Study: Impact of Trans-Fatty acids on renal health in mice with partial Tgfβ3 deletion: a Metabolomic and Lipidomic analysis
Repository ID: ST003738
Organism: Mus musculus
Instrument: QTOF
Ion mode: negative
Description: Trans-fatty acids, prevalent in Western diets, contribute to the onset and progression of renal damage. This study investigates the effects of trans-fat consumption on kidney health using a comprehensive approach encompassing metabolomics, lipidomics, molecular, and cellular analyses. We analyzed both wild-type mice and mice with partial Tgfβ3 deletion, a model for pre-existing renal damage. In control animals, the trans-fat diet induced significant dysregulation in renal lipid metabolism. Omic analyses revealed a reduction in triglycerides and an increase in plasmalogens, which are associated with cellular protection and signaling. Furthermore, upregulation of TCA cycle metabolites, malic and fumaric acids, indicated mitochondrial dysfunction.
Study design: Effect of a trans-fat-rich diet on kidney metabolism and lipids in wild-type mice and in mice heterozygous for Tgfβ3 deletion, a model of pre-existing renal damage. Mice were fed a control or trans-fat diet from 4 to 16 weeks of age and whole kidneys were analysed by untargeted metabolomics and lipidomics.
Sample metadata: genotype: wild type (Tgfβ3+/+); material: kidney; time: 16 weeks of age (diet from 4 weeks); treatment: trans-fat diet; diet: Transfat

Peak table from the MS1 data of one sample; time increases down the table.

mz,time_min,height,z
233.949,36.02,1.0e3,-
353.859,36.06,1.1e3,-
336.864,36.11,1.7e3,-
253.921,36.17,2.1e3,-
283.009,36.17,1.1e3,-
152.995,36.24,1.3e3,-
292.984,36.44,1.2e3,-
327.973,36.44,1.0e3,-
336.864,36.49,1.7e3,-
221.970,36.57,1.6e3,-
154.991,36.61,2.9e3,-
218.884,36.62,1.2e3,-
327.969,36.64,1.2e3,-
310.985,36.66,1.2e3,-
228.992,36.79,1.6e3,-
158.991,36.79,1.2e3,-
292.984,36.79,1.0e3,-
453.788,36.81,1.0e3,-
221.969,36.82,1.7e3,-
181.977,36.97,1.1e3,-
256.935,37.04,1.6e3,-
158.990,37.11,1.6e3,-
176.950,37.11,1.3e3,-
188.949,37.29,1.1e3,-
221.971,37.32,1.2e3,-
158.983,37.36,1.8e3,-
292.982,37.36,1.3e3,-
218.884,37.36,1.0e3,-
228.991,37.39,1.7e3,-
196.970,37.39,1.1e3,-
158.979,37.49,1.6e3,-
172.867,37.56,1.6e3,-
221.970,37.57,1.4e3,-
253.921,37.62,2.1e3,-
228.991,37.62,1.6e3,-
176.950,37.62,1.1e3,-
186.934,37.66,1.2e3,-
292.985,37.72,1.1e3,-
176.953,37.74,1.2e3,-
285.928,37.77,1.3e3,-
336.862,37.81,1.9e3,-
420.845,37.87,1.1e3,-
158.980,37.92,1.6e3,-
310.985,37.92,1.4e3,-
255.946,37.94,1.0e3,-
176.951,38.04,1.2e3,-
154.991,38.06,2.5e3,-
158.985,38.11,1.5e3,-
181.990,38.14,1.1e3,-
188.933,38.26,1.1e3,-
147.942,38.26,1.1e3,-
158.991,38.29,1.3e3,-
291.883,38.29,1.2e3,-
221.969,38.32,1.4e3,-
170.871,38.36,1.2e3,-
152.995,38.42,1.2e3,-
227.913,38.44,1.0e3,-
158.991,38.51,1.4e3,-
158.979,38.62,1.4e3,-
222.979,38.62,1.1e3,-
243.889,38.67,1.0e3,-
225.002,38.74,1.3e3,-
154.991,38.79,2.0e3,-
292.982,38.82,1.1e3,-
291.882,38.82,1.0e3,-
151.891,38.96,1.2e3,-
235.925,39.02,2.1e3,-
310.986,39.04,1.3e3,-
158.986,39.09,1.5e3,-
218.885,39.21,1.1e3,-
253.921,39.27,1.8e3,-
353.857,39.34,1.1e3,-
221.968,39.42,1.2e3,-
121.030,39.86,3.1e3,-
